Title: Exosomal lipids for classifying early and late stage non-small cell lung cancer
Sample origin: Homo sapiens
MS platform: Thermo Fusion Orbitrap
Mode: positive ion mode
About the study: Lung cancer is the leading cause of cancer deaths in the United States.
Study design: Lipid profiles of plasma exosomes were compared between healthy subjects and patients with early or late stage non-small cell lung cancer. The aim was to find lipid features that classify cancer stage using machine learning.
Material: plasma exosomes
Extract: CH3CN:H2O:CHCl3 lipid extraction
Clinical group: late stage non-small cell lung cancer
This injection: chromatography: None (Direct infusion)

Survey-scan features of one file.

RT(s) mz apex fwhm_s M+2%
85 849.774 7.0e4 71 -
85 780.551 7.0e4 65 -
85 366.373 6.9e4 71 -
85 700.484 6.7e4 32 -
85 759.221 6.5e4 71 -
85 562.343 6.4e4 32 -
85 250.178 6.3e4 71 -
85 652.412 6.2e4 43 -
85 626.844 6.2e4 71 -
85 878.817 6.0e4 65 -
85 518.317 6.0e4 38 -
85 593.598 6.0e4 71 -
85 682.806 5.9e4 65 -
85 430.265 5.9e4 38 -
85 744.510 5.7e4 32 -
85 898.786 5.6e4 71 -
85 822.755 5.4e4 60 -
85 784.577 5.4e4 71 -
85 906.710 5.2e4 38 -
85 520.421 5.1e4 38 -
85 656.458 4.7e4 32 -
85 485.290 4.7e4 48 -
85 1196.824 4.6e4 71 -
85 664.603 4.5e4 71 -
85 284.258 4.3e4 22 -
85 312.326 4.2e4 54 -
85 242.211 4.2e4 48 -
85 359.256 4.1e4 27 -
85 601.193 4.1e4 43 -
85 832.241 4.0e4 65 -
85 578.338 3.9e4 27 -
85 792.605 3.7e4 32 -
90 219.174 2.0e6 32 -
90 193.122 2.0e6 27 -
90 195.102 1.9e6 48 -
90 235.169 1.6e6 48 -
90 388.254 1.2e6 43 -
90 221.154 1.1e6 27 -
90 432.280 1.1e6 43 -
90 344.228 8.1e5 48 -
